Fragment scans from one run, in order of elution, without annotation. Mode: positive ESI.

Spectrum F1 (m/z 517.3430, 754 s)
135.084 379;
140.960 878;
159.120 469;
346.308 424;
418.131 863;
426.440 424;
431.723 469;
438.195 394;
464.093 454;
477.348 999

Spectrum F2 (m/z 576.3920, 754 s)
93.068 190;
142.093 176;
175.153 169;
217.198 232;
255.171 232;
487.530 999;
494.783 352;
514.486 176;
517.416 176;
559.477 253

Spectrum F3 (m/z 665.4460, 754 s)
200.138 476;
291.224 406;
409.227 999;
477.348 443;
477.368 642;
506.359 615;
524.479 813;
562.284 546;
630.440 395;
647.509 581

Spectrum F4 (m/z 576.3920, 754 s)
79.060 509;
123.046 300;
131.049 170;
165.132 196;
177.169 216;
254.180 202;
289.227 294;
426.390 170;
549.373 170;
576.388 999

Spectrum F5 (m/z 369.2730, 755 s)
95.091 921;
147.117 817;
157.104 568;
177.128 545;
204.997 999;
207.109 590;
225.074 863;
240.170 613;
257.194 749;
308.187 568

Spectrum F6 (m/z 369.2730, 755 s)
57.070 500;
95.090 999;
119.061 661;
133.066 558;
137.045 558;
163.078 382;
235.252 397;
253.076 382;
325.337 720;
369.277 529

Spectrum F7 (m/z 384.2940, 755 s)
69.072 379;
105.084 413;
112.128 379;
122.039 655;
175.085 465;
205.125 396;
215.184 741;
273.166 413;
322.066 999;
338.273 379

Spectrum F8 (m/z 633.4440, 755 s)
301.075 764;
329.840 548;
365.166 509;
423.222 509;
511.379 509;
515.271 568;
545.452 509;
562.352 490;
573.477 901;
616.488 999

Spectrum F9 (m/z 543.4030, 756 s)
121.101 235;
234.137 304;
251.235 294;
401.276 999;
422.928 245;
424.704 607;
499.335 284;
503.305 284;
503.400 530;
503.411 235

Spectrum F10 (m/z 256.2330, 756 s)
69.072 157;
83.050 182;
88.077 771;
97.064 307;
102.094 999;
102.099 334;
122.058 182;
158.157 194;
239.125 157;
242.108 176

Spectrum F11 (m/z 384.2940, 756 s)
96.920 444;
105.067 518;
109.073 611;
145.085 481;
211.100 999;
214.075 574;
229.200 574;
243.121 555;
281.137 462;
325.193 592

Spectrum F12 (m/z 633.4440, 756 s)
123.120 999;
144.058 666;
175.954 574;
301.069 703;
320.234 685;
338.821 944;
495.133 537;
505.362 574;
525.155 648;
617.392 610

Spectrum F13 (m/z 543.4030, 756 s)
229.112 767;
231.127 604;
238.903 627;
270.941 860;
401.330 627;
414.094 697;
418.280 651;
493.284 999;
499.430 743;
508.392 720

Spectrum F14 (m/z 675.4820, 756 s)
103.080 64;
131.081 146;
280.274 85;
301.908 78;
338.344 999;
414.266 64;
507.005 115;
535.479 108;
572.531 87;
641.918 92

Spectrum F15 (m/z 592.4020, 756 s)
210.112 999;
255.953 238;
290.992 276;
327.338 267;
337.186 314;
355.066 554;
400.981 238;
419.240 238;
493.370 352;
551.412 428

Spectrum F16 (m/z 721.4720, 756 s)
133.088 137;
394.197 98;
431.386 137;
433.393 160;
437.326 111;
491.306 142;
568.344 133;
579.313 106;
580.460 164;
721.464 999

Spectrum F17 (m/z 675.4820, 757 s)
327.185 101;
338.346 999;
348.292 154;
391.158 151;
420.225 98;
444.387 101;
628.800 95;
641.436 144;
641.928 203;
642.925 131

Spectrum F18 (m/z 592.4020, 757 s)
282.289 289;
336.181 188;
338.173 267;
355.066 999;
355.089 274;
378.263 188;
397.222 195;
475.369 281;
534.330 202;
547.474 195

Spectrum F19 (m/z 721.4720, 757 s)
384.332 999;
385.340 559;
444.273 357;
450.265 404;
563.395 523;
622.536 357;
659.515 452;
675.461 892;
704.489 428;
707.300 595

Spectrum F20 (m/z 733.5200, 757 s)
194.121 721;
249.184 500;
281.204 500;
302.217 416;
336.155 416;
553.497 674;
571.536 624;
575.496 403;
679.542 999;
690.464 389

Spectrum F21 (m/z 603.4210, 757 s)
237.169 810;
417.160 551;
425.270 999;
443.387 569;
506.307 758;
516.493 534;
517.481 947;
545.451 569;
585.502 586;
592.128 827

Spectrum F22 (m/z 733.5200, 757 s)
117.099 819;
195.128 563;
207.062 397;
383.170 525;
395.891 525;
478.246 679;
495.258 397;
553.496 999;
571.531 896;
676.600 423

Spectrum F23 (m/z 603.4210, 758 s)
155.109 767;
233.085 999;
292.187 749;
292.208 500;
348.329 535;
377.319 500;
394.308 500;
491.226 535;
541.461 955;
557.431 660

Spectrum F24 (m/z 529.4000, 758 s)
95.084 133;
162.119 504;
299.234 143;
347.123 257;
384.382 153;
385.267 188;
511.441 138;
512.440 247;
519.318 163;
529.393 999

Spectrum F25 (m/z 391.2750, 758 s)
95.092 685;
163.052 959;
205.098 646;
243.211 999;
247.167 705;
275.181 764;
342.220 881;
346.372 959;
351.279 744;
351.354 666

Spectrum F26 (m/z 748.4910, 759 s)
135.123 17;
175.098 16;
331.158 26;
492.250 17;
492.275 15;
551.496 11;
568.414 12;
593.140 10;
713.558 13;
748.498 999

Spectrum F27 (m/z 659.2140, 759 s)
116.055 647;
133.094 610;
178.111 481;
257.233 647;
423.156 518;
441.326 777;
489.370 610;
515.346 647;
577.227 999;
614.970 573

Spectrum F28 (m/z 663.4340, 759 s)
210.186 618;
229.157 999;
244.166 515;
445.299 371;
476.062 288;
491.345 360;
523.476 978;
559.523 443;
565.469 474;
645.458 350

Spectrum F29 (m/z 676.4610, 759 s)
261.157 722;
420.245 611;
444.281 814;
537.497 999;
547.238 574;
562.477 629;
597.478 555;
614.376 555;
615.551 648;
641.900 825

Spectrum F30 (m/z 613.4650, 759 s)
81.069 999;
127.121 536;
159.118 546;
163.147 463;
261.223 722;
334.232 484;
337.262 937;
461.378 505;
510.211 556;
577.422 680

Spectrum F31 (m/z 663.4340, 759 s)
239.245 209;
293.026 158;
412.321 192;
447.333 519;
464.524 186;
523.479 999;
524.492 316;
556.344 209;
586.456 175;
625.816 271

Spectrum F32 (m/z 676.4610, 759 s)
197.078 507;
279.165 492;
338.332 537;
339.349 567;
420.246 999;
483.850 984;
535.395 492;
536.493 552;
631.491 447;
642.440 686

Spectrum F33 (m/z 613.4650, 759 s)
123.079 614;
160.141 578;
239.147 543;
280.267 911;
319.231 684;
321.254 526;
337.267 999;
351.045 526;
522.424 561;
595.473 705

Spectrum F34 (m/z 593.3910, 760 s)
81.072 152;
101.061 191;
159.104 122;
273.009 185;
281.054 211;
294.965 122;
342.977 133;
390.007 137;
544.359 130;
593.395 999

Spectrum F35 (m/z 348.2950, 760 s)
69.068 210;
70.056 141;
86.094 319;
86.099 591;
87.102 167;
95.085 257;
109.099 234;
112.075 999;
112.081 670;
292.259 164

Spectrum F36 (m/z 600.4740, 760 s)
138.090 120;
156.103 63;
267.238 92;
391.262 65;
522.450 313;
522.470 127;
540.452 650;
540.469 999;
541.472 732;
600.474 104

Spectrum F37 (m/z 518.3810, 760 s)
129.016 95;
129.021 238;
147.014 106;
149.137 228;
157.010 95;
231.090 103;
319.263 95;
362.198 99;
473.311 144;
518.379 999

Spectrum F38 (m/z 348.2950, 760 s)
69.070 223;
81.068 159;
81.075 186;
86.097 989;
86.105 203;
95.086 255;
105.078 120;
112.077 999;
113.081 147;
320.335 195

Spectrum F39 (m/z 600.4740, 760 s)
101.062 98;
126.094 58;
156.113 40;
185.126 34;
506.286 36;
522.454 108;
523.477 35;
540.465 999;
541.469 354;
583.484 35

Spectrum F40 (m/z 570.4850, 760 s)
262.251 256;
262.260 241;
263.237 141;
263.261 155;
272.265 121;
280.265 529;
298.275 228;
535.492 117;
552.501 999;
553.500 145

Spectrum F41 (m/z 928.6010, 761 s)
221.135 24;
373.095 24;
381.283 26;
464.387 24;
724.666 22;
881.619 29;
893.068 41;
909.827 26;
911.897 23;
928.595 999

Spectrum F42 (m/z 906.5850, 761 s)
156.071 15;
328.298 16;
381.736 24;
612.405 22;
721.469 19;
757.482 16;
844.981 21;
866.570 26;
881.038 16;
906.579 999

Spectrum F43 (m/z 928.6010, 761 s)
227.184 66;
627.387 68;
638.490 58;
665.470 44;
805.484 44;
817.532 29;
867.615 29;
869.600 35;
917.553 30;
928.590 999

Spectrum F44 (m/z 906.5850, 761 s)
268.961 16;
381.282 18;
414.063 27;
592.381 16;
606.344 18;
729.526 16;
734.474 18;
785.483 22;
810.772 28;
906.582 999

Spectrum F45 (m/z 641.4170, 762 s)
640.926 12;
641.379 6;
641.432 999;
641.734 5

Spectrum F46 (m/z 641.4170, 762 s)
640.927 14;
641.381 6;
641.433 999

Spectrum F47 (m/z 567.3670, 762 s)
163.159 476;
201.149 593;
235.101 719;
313.965 575;
419.301 458;
423.271 999;
423.291 983;
424.274 783;
535.465 539;
549.441 521

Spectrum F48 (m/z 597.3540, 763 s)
233.177 579;
358.221 789;
436.845 300;
454.280 330;
498.439 360;
516.449 280;
562.416 320;
562.480 429;
569.315 410;
580.696 999

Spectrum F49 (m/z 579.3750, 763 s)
115.077 152;
123.124 166;
144.076 317;
331.225 156;
369.315 175;
403.363 184;
517.369 161;
538.419 358;
548.385 179;
579.371 999

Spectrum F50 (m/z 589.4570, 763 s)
107.091 666;
159.121 666;
218.137 717;
256.236 666;
293.275 692;
307.182 974;
501.441 999;
531.437 922;
568.342 692;
568.879 845

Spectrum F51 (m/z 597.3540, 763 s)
142.121 527;
261.223 878;
292.139 546;
319.232 999;
441.225 546;
519.328 566;
521.151 546;
546.881 546;
563.997 507;
569.312 605

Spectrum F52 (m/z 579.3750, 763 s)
74.072 64;
133.108 55;
210.119 129;
301.073 147;
369.314 75;
383.321 110;
475.454 61;
521.365 72;
561.503 66;
579.382 999

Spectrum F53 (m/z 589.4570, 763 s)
74.094 79;
213.168 87;
234.202 101;
418.781 111;
469.018 77;
487.444 172;
531.460 111;
568.032 183;
571.477 103;
589.455 999

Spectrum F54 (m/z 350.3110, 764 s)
95.084 393;
105.075 182;
109.104 295;
133.100 268;
168.148 494;
196.173 263;
235.115 203;
249.150 252;
280.263 999;
281.273 265

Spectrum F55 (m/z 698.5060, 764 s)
170.117 476;
198.147 525;
198.155 518;
227.132 695;
255.157 531;
414.247 694;
483.369 670;
510.409 461;
510.422 999;
511.415 890

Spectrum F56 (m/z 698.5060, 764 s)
170.115 472;
171.127 445;
227.129 585;
414.255 523;
425.255 828;
483.366 665;
510.424 691;
511.400 911;
681.503 999;
698.506 633

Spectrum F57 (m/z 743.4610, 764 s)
166.131 8;
175.136 6;
406.423 6;
487.228 13;
488.242 8;
555.356 14;
602.452 10;
672.280 8;
683.501 7;
743.467 999

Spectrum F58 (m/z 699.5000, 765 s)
198.149 416;
227.140 842;
255.164 554;
443.252 385;
443.270 448;
445.260 428;
483.383 580;
681.495 609;
681.515 446;
699.507 999

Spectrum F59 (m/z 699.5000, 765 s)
198.152 579;
255.166 999;
425.267 992;
426.273 495;
443.254 583;
443.275 492;
511.385 634;
681.483 875;
682.491 523;
699.504 807

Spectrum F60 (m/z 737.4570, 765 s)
120.970 60;
164.008 72;
451.228 57;
597.492 173;
597.508 101;
695.478 297;
695.518 58;
698.871 217;
701.398 66;
737.459 999

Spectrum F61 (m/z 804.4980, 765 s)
199.134 26;
412.367 40;
413.254 103;
413.271 476;
414.273 343;
455.296 23;
669.190 49;
742.537 24;
789.219 27;
804.507 999

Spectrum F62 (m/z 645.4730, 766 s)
247.035 465;
257.172 395;
368.236 395;
376.105 407;
393.988 546;
404.199 418;
472.314 418;
543.381 999;
595.826 348;
628.509 337

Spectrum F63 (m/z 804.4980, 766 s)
114.055 18;
175.137 20;
413.263 665;
414.270 999;
415.283 29;
556.392 18;
590.451 19;
651.375 20;
735.452 25;
775.005 20

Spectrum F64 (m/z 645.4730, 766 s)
109.103 999;
155.074 717;
329.198 891;
405.322 500;
427.247 804;
493.315 673;
547.395 717;
561.340 608;
571.693 760;
573.477 522

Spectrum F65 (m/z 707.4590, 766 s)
101.063 415;
496.253 404;
519.352 887;
533.397 449;
671.983 718;
678.462 999

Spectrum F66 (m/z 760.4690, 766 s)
133.088 30;
309.198 15;
335.218 15;
370.298 24;
370.315 65;
413.267 50;
618.305 16;
719.017 31;
730.992 39;
760.475 999

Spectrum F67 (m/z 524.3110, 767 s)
70.068 510;
196.130 489;
209.159 574;
238.098 553;
240.210 510;
311.274 999;
331.173 510;
401.270 595;
472.175 489;
508.105 595

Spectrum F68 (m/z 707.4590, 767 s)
197.085 653;
423.200 732;
491.217 623;
611.660 772;
679.387 999

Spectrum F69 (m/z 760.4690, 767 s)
184.090 23;
413.269 42;
413.285 26;
423.296 38;
497.283 23;
515.820 27;
571.296 30;
730.971 24;
731.481 22;
760.480 999

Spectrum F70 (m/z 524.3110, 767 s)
87.047 687;
206.139 500;
207.137 583;
258.936 520;
261.079 583;
273.093 520;
340.961 812;
347.922 624;
484.324 624;
524.319 999

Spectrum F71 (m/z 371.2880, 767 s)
83.053 228;
101.061 491;
111.045 999;
111.054 158;
112.054 104;
129.052 529;
178.959 72;
290.240 86;
290.253 172;
315.127 89

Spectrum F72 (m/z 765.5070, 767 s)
280.202 860;
388.327 883;
437.105 883;
578.165 697;
580.809 906;
591.715 999;
667.460 651;
678.917 860;
731.245 674;
731.508 720

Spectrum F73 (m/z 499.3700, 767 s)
69.066 106;
121.100 62;
187.155 90;
203.056 62;
257.255 84;
345.213 71;
404.788 68;
419.003 73;
423.312 92;
499.373 999

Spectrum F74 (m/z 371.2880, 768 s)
71.085 69;
95.090 57;
101.049 93;
101.061 579;
102.064 89;
102.071 143;
111.045 999;
123.125 57;
129.055 241;
129.068 65

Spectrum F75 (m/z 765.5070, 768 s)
133.096 22;
211.153 21;
339.185 19;
395.202 23;
483.382 43;
543.406 27;
680.371 23;
706.954 19;
738.389 23;
765.514 999

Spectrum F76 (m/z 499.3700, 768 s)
72.056 679;
174.109 452;
235.005 452;
241.157 622;
253.154 396;
347.135 471;
417.359 433;
454.280 415;
459.333 415;
459.399 999

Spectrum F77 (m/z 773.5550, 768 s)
184.076 21;
413.139 64;
502.138 21;
700.551 26;
708.952 22;
730.971 38;
731.494 62;
756.562 30;
767.546 31;
773.564 999

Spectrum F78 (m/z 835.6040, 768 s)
224.083 21;
282.065 25;
371.106 38;
426.992 22;
431.084 35;
548.228 72;
559.337 22;
688.427 21;
751.438 32;
835.610 999

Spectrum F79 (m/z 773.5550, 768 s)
184.086 548;
292.189 931;
347.133 400;
556.428 479;
571.481 400;
686.442 999;
709.351 746;
742.463 759;
756.553 919;
756.576 533

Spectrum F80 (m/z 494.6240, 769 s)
81.075 312;
89.066 467;
133.089 550;
185.117 302;
314.209 302;
413.291 605;
413.330 669;
414.327 330;
415.331 999;
455.353 596

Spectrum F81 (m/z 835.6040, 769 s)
186.029 25;
356.068 18;
356.079 24;
358.067 25;
453.307 30;
493.410 28;
664.446 33;
695.417 25;
806.539 18;
835.611 999

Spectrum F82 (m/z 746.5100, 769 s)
149.136 11;
294.200 24;
304.079 12;
403.122 19;
462.219 12;
467.316 38;
510.786 12;
514.440 11;
675.073 12;
746.519 999

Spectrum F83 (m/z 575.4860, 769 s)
95.090 849;
117.099 500;
237.217 500;
263.247 799;
391.253 516;
423.234 699;
488.448 683;
495.315 999;
535.363 500;
555.888 549

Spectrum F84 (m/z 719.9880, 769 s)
253.053 279;
391.223 852;
549.391 242;
563.307 220;
578.511 316;
590.509 287;
635.827 404;
686.460 999;
686.940 764;
692.430 448

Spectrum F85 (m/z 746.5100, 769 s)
120.976 19;
231.154 11;
264.153 18;
311.310 17;
440.190 12;
516.582 13;
533.436 13;
576.714 19;
619.486 16;
746.518 999

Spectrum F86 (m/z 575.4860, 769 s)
225.003 680;
245.174 765;
247.249 659;
273.000 850;
361.140 638;
447.750 659;
476.377 999;
487.441 850;
489.394 893;
517.286 723

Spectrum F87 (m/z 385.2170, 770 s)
102.011 163;
118.978 107;
160.998 801;
161.006 150;
225.102 122;
232.120 138;
273.120 999;
274.124 127;
276.278 113;
301.190 191

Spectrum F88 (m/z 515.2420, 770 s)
133.046 611;
142.940 322;
164.111 366;
299.180 466;
307.109 444;
363.179 999;
419.205 322;
471.391 577;
474.233 688;
474.425 511

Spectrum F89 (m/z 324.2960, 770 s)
86.099 465;
157.109 738;
170.154 545;
182.053 579;
267.165 579;
283.261 420;
284.267 679;
284.278 934;
284.304 999;
284.314 965

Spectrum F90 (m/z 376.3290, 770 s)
81.070 697;
95.082 308;
95.087 779;
97.102 286;
109.103 999;
110.066 382;
131.088 369;
168.138 312;
224.212 286;
306.280 280

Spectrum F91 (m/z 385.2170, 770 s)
83.087 43;
85.989 58;
87.027 43;
102.013 256;
138.062 43;
160.995 420;
161.997 62;
164.926 48;
215.094 76;
273.122 999

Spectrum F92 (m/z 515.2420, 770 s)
181.141 999;
237.171 865;
246.000 750;
301.187 557;
342.058 634;
380.249 615;
431.271 672;
433.173 903;
474.258 672;
474.393 846

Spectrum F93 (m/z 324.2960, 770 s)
126.985 373;
145.027 318;
156.147 373;
207.136 648;
279.095 406;
279.167 318;
283.264 999;
285.109 274;
318.806 362;
324.297 400

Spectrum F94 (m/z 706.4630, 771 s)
303.177 54;
604.569 63;
608.203 130;
664.433 57;
664.930 71;
666.555 77;
670.971 180;
671.507 56;
689.439 63;
706.465 999

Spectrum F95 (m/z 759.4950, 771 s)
166.063 40;
225.079 45;
296.061 36;
360.196 29;
500.390 85;
536.307 49;
572.405 33;
689.540 34;
741.445 34;
759.506 999

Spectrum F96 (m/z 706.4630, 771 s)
288.185 470;
371.434 455;
403.246 602;
445.192 455;
633.816 441;
660.411 690;
661.485 778;
664.433 602;
672.932 999;
684.444 632

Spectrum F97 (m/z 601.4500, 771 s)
135.113 489;
194.086 489;
245.193 510;
247.091 591;
363.163 877;
371.217 530;
386.272 489;
416.265 999;
583.428 612;
583.483 836

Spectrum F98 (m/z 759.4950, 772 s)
184.071 41;
184.081 39;
489.399 26;
531.370 25;
569.404 31;
572.385 29;
609.531 28;
677.485 31;
741.505 26;
759.505 999

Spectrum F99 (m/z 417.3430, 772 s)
118.979 774;
135.115 903;
153.056 870;
173.136 806;
217.107 999;
225.072 806;
247.157 870;
315.164 774;
368.336 774;
399.312 838

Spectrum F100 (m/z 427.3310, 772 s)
119.089 334;
121.102 213;
135.115 387;
161.133 293;
189.165 483;
191.174 218;
201.170 435;
203.180 999;
207.219 285;
409.345 348

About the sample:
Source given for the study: cover crops
Preparation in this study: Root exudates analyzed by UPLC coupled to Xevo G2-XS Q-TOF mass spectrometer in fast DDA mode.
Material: root exudate
Data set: CoverCrop RootExudates LCMS/MS DDA
Tags: cover crops
